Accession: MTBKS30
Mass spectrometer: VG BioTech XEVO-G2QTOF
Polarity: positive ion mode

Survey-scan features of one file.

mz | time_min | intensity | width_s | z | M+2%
147.930 | 9.45 | 1.8e2 | 2 | - | -
149.933 | 9.45 | 1.4e2 | 5 | - | -
281.243 | 9.46 | 2.2e2 | 1 | - | -
110.019 | 9.46 | 2.0e2 | 6 | - | -
109.522 | 9.46 | 1.4e2 | 3 | - | -
449.110 | 9.46 | 3.2e2 | 3 | - | -
279.230 | 9.46 | 2.2e2 | 2 | - | -
94.043 | 9.46 | 1.9e2 | 3 | - | -
158.958 | 9.46 | 1.7e2 | 1 | - | -
648.200 | 9.46 | 1.5e2 | 3 | - | -
151.037 | 9.46 | 1.4e2 | 1 | - | -
335.200 | 9.46 | 1.4e2 | 2 | - | -
223.989 | 9.47 | 2.8e2 | 8 | - | -
255.229 | 9.47 | 2.3e2 | 1 | - | -
171.150 | 9.47 | 1.7e2 | 2 | - | -
297.238 | 9.48 | 1.5e2 | 1 | - | -
156.993 | 9.48 | 1.3e2 | 1 | - | -
255.233 | 9.48 | 2.0e2 | 1 | - | -
112.519 | 9.48 | 2.8e2 | 4 | - | -
140.996 | 9.48 | 2.1e2 | 1 | - | -
251.137 | 9.48 | 1.8e2 | 2 | - | -
158.961 | 9.50 | 1.8e2 | 5 | - | -
281.251 | 9.50 | 1.6e2 | 4 | - | -
188.958 | 9.50 | 1.4e2 | 4 | - | -
186.981 | 9.50 | 3.3e2 | 5 | - | -
182.958 | 9.50 | 2.2e2 | 3 | - | -
156.993 | 9.53 | 1.5e2 | 1 | - | -
284.913 | 9.53 | 1.3e2 | 3 | - | -
160.984 | 9.54 | 1.6e2 | 1 | - | -
140.992 | 9.54 | 1.2e2 | 3 | - | -
355.105 | 9.54 | 1.7e2 | 5 | - | -
171.149 | 9.54 | 1.4e2 | 4 | - | -
188.953 | 9.55 | 1.4e2 | 2 | - | -
255.231 | 9.55 | 2.6e2 | 2 | - | -
279.236 | 9.55 | 2.8e2 | 4 | - | -
449.106 | 9.55 | 2.3e2 | 2 | - | -
182.962 | 9.55 | 1.4e2 | 3 | - | -
381.082 | 9.55 | 1.2e2 | 3 | - | -
131.535 | 9.57 | 1.8e2 | 2 | - | -
91.505 | 9.57 | 2.9e2 | 2 | - | -
449.120 | 9.57 | 1.3e2 | 3 | - | -
110.022 | 9.57 | 1.7e2 | 2 | - | -
297.242 | 9.58 | 1.2e2 | 2 | - | -
190.954 | 9.58 | 1.4e2 | 4 | - | -
354.412 | 9.59 | 3.0e2 | 3 | - | -
281.254 | 9.59 | 1.6e2 | 3 | - | -
101.069 | 9.59 | 1.2e2 | 3 | - | -
130.050 | 9.59 | 2.9e2 | 2 | - | -
110.021 | 9.59 | 2.3e2 | 2 | - | -
354.406 | 9.60 | 3.8e2 | 4 | - | -
163.035 | 9.60 | 2.7e2 | 2 | - | -
148.062 | 9.60 | 1.4e2 | 2 | - | -
91.501 | 9.60 | 2.1e2 | 2 | - | -
94.045 | 9.61 | 2.8e2 | 3 | - | -
141.983 | 9.61 | 1.9e2 | 3 | - | -
149.928 | 9.61 | 1.4e2 | 2 | - | -
151.035 | 9.61 | 2.2e2 | 2 | - | -
130.053 | 9.61 | 1.9e2 | 2 | - | -
449.110 | 9.62 | 3.3e2 | 4 | - | -
158.961 | 9.62 | 2.1e2 | 2 | - | -
156.992 | 9.62 | 1.5e2 | 1 | - | -
190.963 | 9.62 | 1.3e2 | 3 | - | -
449.124 | 9.62 | 1.2e2 | 2 | - | -
142.122 | 9.64 | 2.5e2 | 1 | - | -
188.957 | 9.64 | 2.5e2 | 2 | - | -
255.234 | 9.64 | 2.4e2 | 3 | - | -
186.978 | 9.64 | 2.2e2 | 3 | - | -
163.038 | 9.64 | 4.6e2 | 3 | - | -
182.963 | 9.64 | 1.4e2 | 3 | - | -
251.141 | 9.64 | 1.2e2 | 3 | - | -
130.047 | 9.65 | 2.0e2 | 1 | - | -
164.043 | 9.65 | 1.2e2 | 2 | - | -
195.993 | 9.65 | 1.3e2 | 2 | - | -
284.914 | 9.66 | 1.3e2 | 2 | - | -
139.987 | 9.66 | 4.7e2 | 10 | - | -
279.237 | 9.66 | 2.3e2 | 3 | - | -
101.069 | 9.67 | 1.3e2 | 4 | - | -
449.110 | 9.67 | 3.0e2 | 8 | - | -
130.049 | 9.67 | 2.1e2 | 6 | - | -
147.932 | 9.67 | 1.6e2 | 3 | - | -
186.982 | 9.70 | 3.3e2 | 6 | - | -
158.961 | 9.70 | 2.2e2 | 3 | - | -
223.987 | 9.70 | 1.9e2 | 6 | - | -
99.513 | 9.70 | 1.2e2 | 3 | - | -
223.991 | 9.70 | 1.7e2 | 3 | - | -
156.992 | 9.70 | 1.4e2 | 4 | - | -
90.503 | 9.71 | 3.1e2 | 3 | - | -
147.077 | 9.71 | 1.2e2 | 3 | - | -
131.534 | 9.71 | 1.8e2 | 3 | - | -
99.080 | 9.71 | 1.3e2 | 5 | - | -
255.241 | 9.71 | 1.2e2 | 3 | - | -
450.111 | 9.71 | 1.2e2 | 5 | - | -
139.985 | 9.71 | 3.3e2 | 4 | 1 | -
182.962 | 9.71 | 1.6e2 | 3 | - | -
449.103 | 9.72 | 2.7e2 | 2 | - | -
295.227 | 9.73 | 1.4e2 | 1 | - | -
353.085 | 9.73 | 1.8e2 | 1 | - | -
163.040 | 9.75 | 4.4e2 | 2 | - | -
94.045 | 9.75 | 2.1e2 | 3 | - | -
156.988 | 9.75 | 1.6e2 | 6 | - | -
267.267 | 9.75 | 1.1e2 | 3 | - | -
281.247 | 9.75 | 2.2e2 | 2 | - | -
223.982 | 9.75 | 1.4e2 | 2 | - | -
160.098 | 9.76 | 1.8e2 | 1 | - | -
381.080 | 9.76 | 1.6e2 | 2 | - | -
186.985 | 9.76 | 2.9e2 | 2 | - | -
284.910 | 9.76 | 1.3e2 | 3 | - | -
255.233 | 9.77 | 3.2e2 | 3 | - | -
190.957 | 9.77 | 2.3e2 | 5 | - | -
140.995 | 9.77 | 1.9e2 | 3 | - | -
148.057 | 9.77 | 1.3e2 | 3 | - | -
91.503 | 9.78 | 3.0e2 | 7 | - | -
151.037 | 9.78 | 1.7e2 | 3 | - | -
112.519 | 9.78 | 3.3e2 | 5 | - | -
156.992 | 9.78 | 1.5e2 | 2 | - | -
450.121 | 9.79 | 1.2e2 | 2 | - | -
277.176 | 9.79 | 1.2e2 | 2 | - | -
190.963 | 9.80 | 1.7e2 | 1 | - | -
147.075 | 9.80 | 1.3e2 | 2 | - | -
255.231 | 9.80 | 3.9e2 | 3 | - | -
186.982 | 9.80 | 2.6e2 | 3 | - | -
99.511 | 9.80 | 1.2e2 | 2 | - | -
281.253 | 9.81 | 1.6e2 | 1 | - | -
399.255 | 9.81 | 1.4e2 | 2 | - | -
449.108 | 9.81 | 3.8e2 | 2 | - | -
279.230 | 9.81 | 1.7e2 | 1 | - | -
131.531 | 9.81 | 1.6e2 | 6 | - | -
449.114 | 9.82 | 3.4e2 | 3 | - | -
142.120 | 9.82 | 2.0e2 | 2 | - | -
148.061 | 9.82 | 1.7e2 | 2 | - | -
142.123 | 9.82 | 2.1e2 | 6 | - | -
149.932 | 9.82 | 1.2e2 | 2 | - | -
148.056 | 9.83 | 2.9e2 | 2 | - | -
112.516 | 9.83 | 2.7e2 | 2 | - | -
496.338 | 9.83 | 1.6e2 | 2 | - | -
101.071 | 9.83 | 1.3e2 | 7 | - | -
130.051 | 9.84 | 1.6e2 | 5 | - | -
156.993 | 9.84 | 1.4e2 | 4 | - | -
158.984 | 9.84 | 1.3e2 | 1 | - | -
90.508 | 9.84 | 4.2e2 | 7 | - | -
141.983 | 9.84 | 3.2e2 | 4 | - | -
186.979 | 9.84 | 3.0e2 | 5 | - | -
91.506 | 9.84 | 2.1e2 | 1 | - | -
151.034 | 9.84 | 1.4e2 | 4 | - | -
174.955 | 9.85 | 1.6e2 | 3 | - | -
648.216 | 9.85 | 1.5e2 | 3 | - | -
169.973 | 9.87 | 1.2e2 | 2 | - | -
279.228 | 9.89 | 1.8e2 | 3 | - | -
149.930 | 9.89 | 1.5e2 | 6 | - | -
165.982 | 9.89 | 1.3e2 | 2 | - | -
381.074 | 9.89 | 1.2e2 | 4 | - | -
224.160 | 9.89 | 1.4e2 | 5 | - | -
381.087 | 9.89 | 1.2e2 | 3 | - | -
147.932 | 9.89 | 1.8e2 | 6 | - | -
283.265 | 9.89 | 1.7e2 | 2 | - | -
85.075 | 9.89 | 1.4e2 | 2 | - | -
195.990 | 9.89 | 1.4e2 | 2 | - | -
281.246 | 9.90 | 2.3e2 | 6 | - | -
158.961 | 9.90 | 1.8e2 | 2 | - | -
148.058 | 9.90 | 2.5e2 | 1 | - | -
109.522 | 9.90 | 1.7e2 | 1 | - | -
190.955 | 9.90 | 1.7e2 | 2 | - | -
279.233 | 9.90 | 1.7e2 | 1 | - | -
648.198 | 9.90 | 1.2e2 | 2 | - | -
163.039 | 9.90 | 4.8e2 | 9 | - | -
91.504 | 9.90 | 2.9e2 | 3 | - | -
142.120 | 9.90 | 1.3e2 | 2 | - | -
130.047 | 9.91 | 2.4e2 | 4 | - | -
142.991 | 9.91 | 1.8e2 | 1 | - | -
355.099 | 9.91 | 1.5e2 | 3 | - | -
188.957 | 9.91 | 2.1e2 | 2 | - | -
281.248 | 9.92 | 1.6e2 | 4 | - | -
449.096 | 9.92 | 1.5e2 | 2 | - | -
171.149 | 9.92 | 1.4e2 | 3 | - | -
110.018 | 9.92 | 2.4e2 | 1 | - | -
223.989 | 9.93 | 2.1e2 | 3 | - | -
279.228 | 9.93 | 1.8e2 | 1 | - | -
158.984 | 9.93 | 1.4e2 | 1 | - | -
279.238 | 9.93 | 1.4e2 | 1 | - | -
176.091 | 9.94 | 1.7e2 | 3 | - | -
255.233 | 9.94 | 2.4e2 | 3 | - | -
94.045 | 9.94 | 2.7e2 | 1 | - | -
143.958 | 9.94 | 1.1e2 | 4 | - | -
131.533 | 9.95 | 2.5e2 | 11 | - | -
449.101 | 9.95 | 2.4e2 | 2 | - | -
140.994 | 9.95 | 2.2e2 | 5 | - | -
283.265 | 9.96 | 2.2e2 | 3 | - | -
147.932 | 9.96 | 1.9e2 | 1 | - | -
223.987 | 9.96 | 1.9e2 | 1 | - | -
281.242 | 9.96 | 1.2e2 | 3 | - | -
109.521 | 9.97 | 1.2e2 | 2 | - | -
190.958 | 9.97 | 1.7e2 | 6 | - | -
147.929 | 9.97 | 1.2e2 | 2 | - | -
355.095 | 9.98 | 2.2e2 | 1 | - | -
648.212 | 9.98 | 2.0e2 | 1 | - | -
110.020 | 9.98 | 1.9e2 | 1 | - | -
94.047 | 9.98 | 1.9e2 | 1 | - | -
188.958 | 9.98 | 1.7e2 | 2 | - | -
158.959 | 9.99 | 2.3e2 | 4 | - | -
284.911 | 10.00 | 1.9e2 | 3 | - | -
156.994 | 10.00 | 1.4e2 | 1 | - | -
281.236 | 10.00 | 1.2e2 | 1 | - | -
450.112 | 10.00 | 1.5e2 | 1 | - | -
94.545 | 10.00 | 1.2e2 | 1 | - | -
128.107 | 10.00 | 1.3e2 | 1 | - | -
255.232 | 10.01 | 1.9e2 | 2 | - | -
147.930 | 10.01 | 2.0e2 | 2 | - | -
111.524 | 10.02 | 4.1e2 | 3 | - | -
188.961 | 10.02 | 1.7e2 | 3 | - | -
149.928 | 10.02 | 1.2e2 | 4 | - | -
149.932 | 10.02 | 1.5e2 | 4 | - | -
186.980 | 10.05 | 4.1e2 | 7 | - | -
91.505 | 10.05 | 3.9e2 | 3 | - | -
94.045 | 10.05 | 3.3e2 | 4 | - | -
182.963 | 10.05 | 1.4e2 | 5 | - | -
91.008 | 10.05 | 1.2e2 | 4 | - | -
156.990 | 10.05 | 1.9e2 | 1 | - | -
223.990 | 10.06 | 2.9e2 | 6 | - | -
151.032 | 10.06 | 1.2e2 | 2 | - | -
255.231 | 10.07 | 2.1e2 | 1 | - | -
153.129 | 10.07 | 1.2e2 | 2 | - | -
99.512 | 10.07 | 1.2e2 | 4 | - | -
279.159 | 10.07 | 4.2e2 | 4 | - | -
112.519 | 10.07 | 4.2e2 | 5 | - | -
317.118 | 10.07 | 1.8e2 | 5 | - | -
279.239 | 10.08 | 1.5e2 | 4 | - | -
171.148 | 10.08 | 1.2e2 | 2 | - | -
140.996 | 10.08 | 3.6e2 | 3 | - | -
91.502 | 10.08 | 2.4e2 | 4 | - | -
205.083 | 10.08 | 1.7e2 | 5 | - | -
279.230 | 10.09 | 1.5e2 | 5 | - | -
101.068 | 10.09 | 1.3e2 | 2 | - | -
91.500 | 10.10 | 1.2e2 | 2 | - | -
151.037 | 10.10 | 1.5e2 | 3 | - | -
381.084 | 10.10 | 1.4e2 | 1 | - | -
355.096 | 10.10 | 1.2e2 | 3 | - | -
156.992 | 10.10 | 2.2e2 | 2 | - | -
255.235 | 10.10 | 1.5e2 | 2 | - | -
182.961 | 10.10 | 1.3e2 | 1 | - | -
85.075 | 10.11 | 1.3e2 | 7 | - | -
130.048 | 10.12 | 3.2e2 | 3 | - | -
149.930 | 10.12 | 1.8e2 | 4 | - | -
147.076 | 10.12 | 1.4e2 | 3 | - | -
132.530 | 10.12 | 1.2e2 | 8 | - | -
188.955 | 10.12 | 2.3e2 | 3 | - | -
255.230 | 10.12 | 1.2e2 | 1 | - | -
449.106 | 10.13 | 2.9e2 | 3 | - | -
131.533 | 10.13 | 2.7e2 | 6 | - | -
190.960 | 10.13 | 1.7e2 | 2 | - | -
241.214 | 10.13 | 1.3e2 | 2 | - | -
128.106 | 10.14 | 1.3e2 | 2 | - | -
236.145 | 10.14 | 1.1e2 | 1 | - | -
284.915 | 10.14 | 2.0e2 | 2 | - | -
223.985 | 10.14 | 1.9e2 | 1 | - | -
149.927 | 10.14 | 1.5e2 | 2 | - | -
160.984 | 10.14 | 1.2e2 | 2 | - | -
251.138 | 10.15 | 2.5e2 | 3 | - | -
163.036 | 10.16 | 4.0e2 | 8 | - | -
131.536 | 10.16 | 2.3e2 | 1 | - | -
153.132 | 10.16 | 1.6e2 | 2 | - | -
109.522 | 10.16 | 1.5e2 | 2 | - | -
381.080 | 10.16 | 1.4e2 | 3 | - | -
449.111 | 10.16 | 4.3e2 | 3 | - | -
142.122 | 10.16 | 4.1e2 | 2 | - | -
130.051 | 10.16 | 3.0e2 | 2 | - | -
148.056 | 10.17 | 1.7e2 | 1 | - | -
450.107 | 10.17 | 1.5e2 | 1 | - | -
113.021 | 10.17 | 1.3e2 | 2 | - | -
132.530 | 10.17 | 1.9e2 | 1 | - | -
156.990 | 10.18 | 2.1e2 | 2 | - | -
195.991 | 10.18 | 2.0e2 | 2 | - | -
176.092 | 10.18 | 1.3e2 | 1 | - | -
90.503 | 10.18 | 3.7e2 | 4 | - | -
449.097 | 10.18 | 2.3e2 | 2 | - | -
101.069 | 10.18 | 1.7e2 | 1 | - | -
178.994 | 10.18 | 1.4e2 | 3 | - | -
149.931 | 10.18 | 1.3e2 | 2 | - | -
148.060 | 10.19 | 2.5e2 | 6 | - | -
255.231 | 10.19 | 1.3e2 | 4 | - | -
90.510 | 10.22 | 3.8e2 | 2 | - | -
147.931 | 10.22 | 2.7e2 | 3 | - | -
223.988 | 10.22 | 2.1e2 | 3 | - | -
132.528 | 10.22 | 1.8e2 | 2 | - | -
110.021 | 10.22 | 2.1e2 | 4 | - | -
131.529 | 10.23 | 1.6e2 | 4 | - | -
283.256 | 10.23 | 2.3e2 | 4 | - | -
131.536 | 10.24 | 1.7e2 | 1 | - | -
182.963 | 10.24 | 1.8e2 | 7 | - | -
149.929 | 10.24 | 1.3e2 | 2 | - | -
140.995 | 10.24 | 2.4e2 | 4 | - | -
149.932 | 10.24 | 2.0e2 | 2 | - | -
128.104 | 10.24 | 1.2e2 | 2 | - | -
91.507 | 10.25 | 2.4e2 | 2 | - | -
284.914 | 10.25 | 1.6e2 | 2 | - | -
223.990 | 10.25 | 3.1e2 | 6 | - | -
147.933 | 10.25 | 1.8e2 | 3 | - | -
91.505 | 10.26 | 2.6e2 | 3 | - | -
141.982 | 10.26 | 2.1e2 | 2 | - | -
190.955 | 10.26 | 1.8e2 | 4 | - | -
149.025 | 10.26 | 1.3e2 | 4 | - | -
449.103 | 10.26 | 2.5e2 | 2 | - | -
91.503 | 10.26 | 3.5e2 | 2 | - | -
112.517 | 10.26 | 3.0e2 | 6 | - | -
224.164 | 10.26 | 1.5e2 | 2 | - | -
355.104 | 10.27 | 2.0e2 | 2 | - | -
151.039 | 10.27 | 1.4e2 | 1 | - | -
267.266 | 10.27 | 1.2e2 | 3 | - | -
130.048 | 10.27 | 2.5e2 | 8 | - | -
182.969 | 10.27 | 1.9e2 | 2 | - | -
188.957 | 10.28 | 1.7e2 | 1 | - | -
284.906 | 10.28 | 1.6e2 | 1 | - | -
101.070 | 10.28 | 1.6e2 | 4 | - | -
153.128 | 10.28 | 1.5e2 | 1 | - | -
156.990 | 10.28 | 2.2e2 | 4 | - | -
91.500 | 10.28 | 1.8e2 | 1 | - | -
449.109 | 10.28 | 4.3e2 | 2 | - | -
182.960 | 10.28 | 2.1e2 | 4 | - | -
648.193 | 10.28 | 1.7e2 | 2 | - | -
176.089 | 10.28 | 1.2e2 | 4 | - | -
297.242 | 10.29 | 1.3e2 | 1 | - | -
279.227 | 10.29 | 1.3e2 | 1 | - | -
151.034 | 10.29 | 1.9e2 | 1 | - | -
284.270 | 10.30 | 1.8e2 | 1 | - | -
158.960 | 10.30 | 1.4e2 | 2 | - | -
178.991 | 10.30 | 1.3e2 | 3 | - | -
268.080 | 10.30 | 1.3e2 | 2 | - | -
149.930 | 10.30 | 1.8e2 | 5 | - | -
160.097 | 10.30 | 1.3e2 | 4 | - | -
186.987 | 10.31 | 2.2e2 | 1 | - | -
160.981 | 10.31 | 1.6e2 | 4 | - | -
149.020 | 10.31 | 1.3e2 | 2 | - | -
91.503 | 10.31 | 3.4e2 | 3 | - | -
147.075 | 10.31 | 1.7e2 | 4 | - | -
195.993 | 10.31 | 1.6e2 | 2 | - | -
381.080 | 10.31 | 1.3e2 | 4 | - | -
101.069 | 10.32 | 1.8e2 | 2 | - | -
281.254 | 10.32 | 1.2e2 | 2 | - | -
139.992 | 10.32 | 2.2e2 | 2 | - | -
139.985 | 10.33 | 3.6e2 | 2 | - | -
147.931 | 10.33 | 1.6e2 | 2 | - | -
148.059 | 10.34 | 2.4e2 | 5 | - | -
297.247 | 10.34 | 1.5e2 | 2 | - | -
279.228 | 10.34 | 1.2e2 | 2 | - | -
131.533 | 10.34 | 2.7e2 | 2 | - | -
450.111 | 10.34 | 1.3e2 | 1 | - | -
281.250 | 10.34 | 1.1e2 | 2 | - | -
182.963 | 10.34 | 1.6e2 | 1 | - | -
156.994 | 10.34 | 1.4e2 | 2 | - | -
90.502 | 10.35 | 2.9e2 | 1 | - | -
95.044 | 10.35 | 1.1e2 | 5 | - | -
132.531 | 10.35 | 1.2e2 | 4 | - | -
149.024 | 10.36 | 1.8e2 | 1 | - | -
131.528 | 10.36 | 1.3e2 | 3 | - | -
648.212 | 10.36 | 1.7e2 | 4 | - | -
284.911 | 10.36 | 1.4e2 | 3 | - | -
149.931 | 10.39 | 1.3e2 | 3 | - | -
284.271 | 10.39 | 1.2e2 | 4 | - | -
283.270 | 10.40 | 2.4e2 | 5 | - | -
188.963 | 10.40 | 1.3e2 | 5 | - | -
355.093 | 10.40 | 3.0e2 | 3 | - | -
91.505 | 10.40 | 2.7e2 | 1 | - | -
188.954 | 10.40 | 1.9e2 | 1 | - | -
94.045 | 10.41 | 2.5e2 | 3 | - | -
142.124 | 10.41 | 2.4e2 | 4 | - | -
190.958 | 10.41 | 2.1e2 | 5 | - | -
182.963 | 10.41 | 2.8e2 | 1 | - | -
156.992 | 10.41 | 1.9e2 | 4 | - | -
85.076 | 10.41 | 1.7e2 | 4 | - | -
176.092 | 10.41 | 1.2e2 | 4 | - | -
267.268 | 10.42 | 1.7e2 | 2 | - | -
101.074 | 10.42 | 1.5e2 | 4 | - | -
171.148 | 10.42 | 1.3e2 | 2 | - | -
148.062 | 10.42 | 1.9e2 | 6 | - | -
297.238 | 10.42 | 1.3e2 | 1 | - | -
186.979 | 10.43 | 2.6e2 | 9 | - | -
284.912 | 10.43 | 2.0e2 | 2 | - | -
91.505 | 10.43 | 3.1e2 | 2 | - | -
151.035 | 10.43 | 1.9e2 | 2 | - | -
163.041 | 10.44 | 3.6e2 | 2 | - | -
110.018 | 10.44 | 2.2e2 | 4 | - | -
149.929 | 10.44 | 1.7e2 | 3 | - | -
99.512 | 10.44 | 1.2e2 | 2 | - | -
141.984 | 10.44 | 1.6e2 | 4 | - | -
139.988 | 10.44 | 4.6e2 | 8 | - | -
301.209 | 10.44 | 1.7e2 | 2 | - | -
153.959 | 10.44 | 1.6e2 | 2 | - | -
255.235 | 10.44 | 1.4e2 | 3 | - | -
141.981 | 10.45 | 2.2e2 | 5 | - | -
90.512 | 10.45 | 2.1e2 | 2 | - | -
223.985 | 10.45 | 2.1e2 | 2 | - | -
186.988 | 10.45 | 1.6e2 | 2 | - | -
160.981 | 10.45 | 1.2e2 | 3 | - | -
140.997 | 10.46 | 1.6e2 | 3 | - | -
283.261 | 10.46 | 4.2e2 | 5 | - | -
355.107 | 10.46 | 2.8e2 | 4 | - | -
284.271 | 10.46 | 1.9e2 | 5 | - | -
173.130 | 10.46 | 2.4e2 | 2 | - | -
281.255 | 10.46 | 1.5e2 | 1 | - | -
301.219 | 10.47 | 3.6e2 | 1 | - | -
284.908 | 10.47 | 2.0e2 | 2 | - | -
